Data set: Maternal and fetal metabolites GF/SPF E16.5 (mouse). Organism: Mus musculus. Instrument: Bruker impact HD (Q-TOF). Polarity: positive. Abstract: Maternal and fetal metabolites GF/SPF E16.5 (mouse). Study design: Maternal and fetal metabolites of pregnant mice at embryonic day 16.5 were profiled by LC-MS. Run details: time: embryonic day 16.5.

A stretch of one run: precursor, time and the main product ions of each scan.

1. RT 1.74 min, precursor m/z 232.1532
85.028=291;130.995=59;136.945=54;137.985=51;170.915=51;173.081=100;178.919=49;194.950=44;209.066=81;213.998=95;219.933=86;232.156=1000

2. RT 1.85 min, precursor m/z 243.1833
102.091=73;123.115=161;130.999=59;141.000=91;149.010=56;149.959=48;158.061=73;158.984=51;166.971=59;167.022=65;171.984=51;193.122=78;194.141=32;195.965=51;196.923=62;200.883=54;202.105=102;205.989=56;215.156=81;220.958=89;223.031=81;229.954=43;238.019=70;243.184=1000

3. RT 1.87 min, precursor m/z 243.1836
84.961=92;85.063=88;102.091=68;116.000=102;118.942=48;145.046=119;159.009=75;164.983=65;177.053=82;189.029=92;193.136=367;202.113=163;243.181=1000

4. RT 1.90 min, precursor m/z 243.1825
81.068=65;84.078=29;85.067=26;102.090=191;112.087=58;116.072=35;123.119=30;131.000=33;133.975=36;149.984=23;169.053=26;177.011=27;202.105=20;243.182=1000

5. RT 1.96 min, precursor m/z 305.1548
84.080=99;125.068=81;149.009=95;187.979=77;193.000=102;205.188=67;209.061=81;219.091=77;223.017=53;233.105=99;238.198=42;241.232=46;244.963=85;255.008=130;260.045=127;281.010=70;281.039=74;287.152=56;303.073=70;303.111=77;305.154=1000

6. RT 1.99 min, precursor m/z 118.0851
76.925=86;90.902=86;106.976=63;107.048=71;108.014=131;116.005=97;118.085=1000

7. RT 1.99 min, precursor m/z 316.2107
102.092=246;115.036=55;123.117=274;126.030=88;127.011=58;129.062=50;157.009=70;176.088=30;179.031=98;180.989=70;184.175=98;193.111=60;201.073=43;202.105=50;227.139=55;237.880=63;237.942=45;242.929=63;245.904=48;259.069=70;259.960=48;263.917=65;278.921=30;282.892=65;316.208=1000

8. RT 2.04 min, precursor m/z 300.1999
85.060=91;123.079=71;123.116=63;127.039=60;143.094=80;144.082=69;145.054=154;146.050=66;159.061=74;170.095=71;171.997=74;177.015=74;184.133=140;184.174=80;193.136=744;194.142=80;202.107=135;204.116=115;207.146=88;216.012=91;216.124=368;217.121=181;235.002=107;237.972=60;243.150=88;244.065=74;247.077=74;250.155=269;260.989=85;267.154=66;271.109=66;272.158=63;283.178=66;286.015=74;287.031=102;300.199=1000

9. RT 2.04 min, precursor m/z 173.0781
108.907=61;114.091=54;122.016=85;131.929=47;132.003=81;149.061=90;149.938=101;149.975=54;149.995=58;150.013=94;150.941=31;156.041=38;162.007=61;173.076=1000

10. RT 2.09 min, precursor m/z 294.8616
83.020=100;99.030=91;102.091=297;123.115=560;128.102=129;140.145=120;143.101=258;145.048=268;148.995=100;151.022=144;159.065=96;161.135=86;164.986=158;165.105=120;169.086=167;184.132=134;184.165=110;193.137=383;202.108=670;203.108=96;208.864=110;210.114=134;216.122=368;223.128=144;223.821=435;233.155=120;242.143=153;253.021=153;253.080=110;256.086=139;261.836=191;282.969=120;293.137=115;293.180=182;293.255=110;294.863=1000

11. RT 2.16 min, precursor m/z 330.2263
101.023=71;102.072=143;102.091=265;128.067=126;135.058=105;149.013=92;174.121=88;202.110=118;209.955=101;212.990=109;217.141=109;220.896=97;227.199=328;236.995=67;246.987=80;251.121=84;257.145=130;261.143=67;283.100=164;284.178=59;285.121=67;287.035=50;298.927=76;312.256=80;314.082=71;330.223=1000

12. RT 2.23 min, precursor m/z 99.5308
87.004=1000;90.946=114;96.012=343

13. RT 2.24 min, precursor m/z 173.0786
84.087=78;90.902=59;117.946=56;130.050=84;130.935=89;131.018=89;131.929=196;132.003=98;142.973=89;143.990=59;149.004=56;150.015=254;157.120=64;160.174=34;161.938=56;165.956=84;167.949=207;173.077=1000

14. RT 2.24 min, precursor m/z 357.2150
81.070=78;99.043=131;114.958=87;115.043=119;123.114=142;143.093=485;153.841=148;159.058=73;160.068=73;160.920=78;171.061=73;176.091=105;184.133=99;184.993=96;188.923=78;202.107=535;203.114=78;216.122=326;217.126=76;239.096=78;240.010=73;244.298=105;250.151=500;252.131=96;263.169=154;281.007=70;291.197=70;295.987=84;303.930=78;323.975=116;326.117=76;331.023=110;355.160=93;355.203=73;355.248=134;357.215=1000

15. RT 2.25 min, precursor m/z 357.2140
97.993=40;102.089=51;115.038=119;115.066=59;123.115=144;143.092=89;145.045=79;156.096=83;156.979=40;159.069=101;184.136=55;186.014=85;202.105=115;203.106=95;207.116=36;216.122=437;218.128=43;228.134=45;230.137=53;234.904=61;243.995=53;245.150=103;247.156=47;250.086=51;250.156=603;251.153=91;272.929=40;297.020=45;310.061=83;315.994=57;333.880=65;334.107=45;337.893=61;338.163=43;355.244=69;357.219=1000

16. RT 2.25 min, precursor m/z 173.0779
84.960=149;123.964=70;131.993=49;143.972=62;147.033=47;149.939=53;150.013=200;151.933=26;155.112=70;164.060=47;166.025=58;173.079=1000

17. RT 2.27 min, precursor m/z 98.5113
77.998=559;87.005=542;95.015=542;96.007=1000

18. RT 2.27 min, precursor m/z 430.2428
79.050=25;81.068=56;84.085=56;123.115=110;134.047=25;159.064=154;176.084=29;216.123=831;217.129=94;242.134=45;243.140=25;337.378=29;359.056=25;430.245=1000

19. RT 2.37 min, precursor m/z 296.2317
95.063=92;124.087=226;125.089=39;134.944=82;137.055=66;139.025=63;143.009=103;159.005=61;159.067=129;170.157=66;184.106=260;185.053=53;203.032=58;215.023=66;216.989=63;222.017=45;244.197=84;253.016=55;273.971=55;276.996=84;279.229=71;293.128=92;294.177=63;296.233=1000

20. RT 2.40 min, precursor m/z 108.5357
87.003=228;88.509=46;97.511=357;98.512=1000;98.563=70;104.014=129;106.520=328

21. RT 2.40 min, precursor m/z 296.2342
123.117=92;124.084=160;125.086=82;166.090=68;176.972=71;184.109=211;197.975=51;213.045=122;215.023=126;253.043=92;254.100=68;269.135=85;271.057=136;273.021=61;277.141=92;292.160=116;296.232=1000

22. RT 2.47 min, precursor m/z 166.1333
80.060=94;84.079=1000;84.960=135;87.064=113;95.047=37;96.082=102;104.008=41;114.088=125;118.034=35;120.073=45;124.080=51;125.979=49;127.043=49;130.087=242;131.062=49;133.998=49;139.065=37;142.082=141;143.993=127;149.006=33;149.924=31;156.103=123;159.110=45;160.976=45;162.014=164;163.010=33

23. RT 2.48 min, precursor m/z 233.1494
84.080=161;85.092=99;86.096=102;98.096=161;105.064=94;116.109=82;130.085=146;144.043=79;144.100=79;148.990=64;161.064=126;162.988=190;173.079=70;173.125=132;188.139=91;188.969=67;190.106=96;210.923=76;210.973=70;233.150=1000

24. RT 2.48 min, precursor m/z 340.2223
83.056=61;95.057=79;102.056=94;124.086=273;131.001=85;138.101=52;146.072=52;153.024=91;156.077=167;162.008=67;163.077=91;182.095=204;183.095=79;195.014=58;197.011=91;197.054=97;199.042=82;210.091=61;217.080=76;228.098=231;231.000=76;252.005=46;261.038=100;265.062=67;265.984=91;280.128=61;294.083=106;294.220=350;295.222=140;297.905=88;301.077=82;308.996=82;315.941=58;323.234=36;340.223=1000

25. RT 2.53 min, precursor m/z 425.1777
80.944=39;100.037=31;124.016=54;131.987=34;132.008=123;134.028=37;136.972=32;142.087=35;146.028=135;151.982=35;153.994=44;156.003=34;160.061=76;163.005=31;179.004=39;192.032=389;193.037=32;228.986=32;229.071=34;253.023=31;262.005=42;267.049=40;272.184=35;278.107=56;283.109=39;297.064=31;299.030=36;304.156=62;313.052=61;326.189=44;338.145=45;339.038=40;348.924=37;359.209=45;423.125=34;425.178=1000

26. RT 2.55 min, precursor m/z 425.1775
84.956=86;120.008=79;132.010=445;134.007=75;151.974=89;178.952=120;192.034=753;193.033=79;208.896=58;209.098=68;238.996=82;248.121=92;254.034=75;254.864=79;258.118=106;258.150=140;280.937=116;283.109=82;289.888=99;294.952=72;304.161=343;312.952=75;313.058=72;314.055=75;321.209=75;327.211=86;332.897=72;353.973=99;359.202=68;377.212=82;394.859=68;403.340=72;422.497=82;423.153=103;423.239=62;425.177=1000

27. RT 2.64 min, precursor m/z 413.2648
142.086=372;143.091=38;144.067=61;241.122=64;254.212=877;255.214=134;413.264=1000

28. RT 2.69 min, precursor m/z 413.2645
135.004=29;142.086=450;144.062=60;152.067=37;225.998=34;228.966=36;241.124=35;243.035=36;253.211=32;254.211=956;255.213=75;276.934=32;277.893=31;297.231=42;301.143=51;317.890=31;335.691=30;354.967=35;361.180=29;370.897=31;381.983=34;388.089=29;394.971=29;411.223=89;413.262=1000

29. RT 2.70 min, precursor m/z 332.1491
114.952=22;130.047=25;130.995=29;142.052=27;156.066=24;160.003=475;161.998=15;166.931=21;171.011=62;174.074=23;177.006=20;178.013=28;180.941=15;184.063=122;194.008=29;202.008=38;202.177=20;215.121=21;218.100=20;219.986=26;220.026=162;220.080=26;221.028=18;222.032=23;227.208=43;230.036=20;246.076=20;248.807=28;269.972=24;287.092=23;300.951=20;304.006=29;307.208=21;312.301=25;314.081=25;332.148=1000

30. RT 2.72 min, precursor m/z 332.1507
118.992=33;130.053=40;131.051=39;137.004=36;137.059=40;142.054=31;156.066=76;157.841=29;158.083=29;160.002=465;161.009=36;167.021=27;174.077=35;184.062=140;203.020=39;213.984=39;218.099=40;220.024=210;220.120=41;221.109=33;223.113=37;228.114=44;231.052=32;232.995=32;239.003=33;239.122=29;250.996=47;259.087=28;268.173=40;272.020=28;292.875=44;293.232=49;307.204=28;313.177=55;330.193=45;332.148=1000

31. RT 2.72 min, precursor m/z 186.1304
87.025=76;97.985=95;127.092=69;149.005=120;159.012=65;163.093=167;163.117=989;164.060=69;164.117=178;180.000=98;181.130=262;186.131=1000

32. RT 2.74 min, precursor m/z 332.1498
96.043=42;128.001=40;130.051=82;159.998=108;174.065=34;184.065=36;189.009=62;202.025=56;205.106=48;220.022=291;227.194=50;246.945=54;248.998=40;255.098=54;259.046=42;285.184=62;286.200=34;299.144=42;302.120=40;304.021=48;307.205=34;311.055=64;311.947=40;317.106=24;326.848=46;332.148=1000

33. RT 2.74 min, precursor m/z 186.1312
75.026=109;127.095=179;127.973=52;128.926=109;128.948=49;131.005=98;135.084=86;143.962=89;144.065=52;145.089=49;145.105=52;149.073=81;149.133=49;159.967=104;161.100=84;163.113=1000;164.116=109;168.984=78;181.125=438;182.126=86;186.134=52

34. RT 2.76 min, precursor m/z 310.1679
80.952=51;121.008=79;137.001=45;138.022=1000;139.026=85;140.019=99;143.095=189;145.098=65;148.890=65;154.985=82;171.017=59;172.018=90;174.000=51;192.028=79;193.926=51;194.972=54;198.008=99;198.042=541;199.041=68;200.048=62;214.872=76;217.978=132;219.964=54;223.088=51;238.045=76;238.957=85;263.192=85;274.092=115;274.922=59;274.977=130;279.160=68;310.168=640

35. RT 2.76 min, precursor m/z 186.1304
75.026=121;77.004=52;84.960=121;85.065=58;106.960=64;107.055=58;116.969=46;127.092=133;128.070=84;131.000=101;142.087=92;146.107=104;159.004=64;163.116=1000;177.017=176;181.124=494;181.952=58;186.132=774

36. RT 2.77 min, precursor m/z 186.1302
75.026=202;84.959=49;114.971=54;117.937=93;118.940=54;119.973=57;127.093=67;128.072=111;128.101=90;131.005=49;140.992=59;144.992=39;145.105=222;162.098=62;163.114=1000;163.923=83;164.100=57;164.117=78;164.983=62;171.907=44;173.035=44;180.845=36;181.124=245;186.128=628

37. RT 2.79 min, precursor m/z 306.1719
104.999=206;105.032=107;113.132=232;132.015=86;132.058=107;137.008=73;146.078=77;148.039=86;156.901=219;159.023=94;171.015=159;176.036=167;176.995=103;177.018=120;192.082=137;194.050=112;210.918=129;211.976=107;217.127=343;222.098=142;223.116=232;232.162=99;236.961=107;251.958=116;263.887=155;265.069=77;277.002=159;280.999=137;287.984=133;289.118=86;289.147=219;293.076=103;298.918=94;299.142=150;304.212=107;306.173=1000

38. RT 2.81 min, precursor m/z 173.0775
88.017=40;104.009=54;126.924=46;130.978=67;132.002=63;138.998=50;143.962=54;149.940=123;149.994=50;150.014=319;153.891=31;173.077=1000

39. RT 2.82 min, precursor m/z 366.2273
90.054=48;107.049=23;119.049=24;121.064=47;123.043=175;130.064=27;131.048=22;134.998=25;135.068=23;140.986=26;146.060=69;147.046=32;148.076=259;149.077=37;152.056=22;161.186=30;165.049=27;173.071=24;190.091=29;194.080=288;194.920=24;195.082=65;197.070=27;206.046=26;208.069=40;208.097=295;209.105=32;213.085=28;254.101=243;265.980=22;293.148=29;315.013=32;320.199=21;320.225=40;324.907=21;366.230=1000

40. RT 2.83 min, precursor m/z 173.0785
111.082=42;131.928=74;131.996=34;149.940=27;150.010=125;162.999=57;173.078=1000
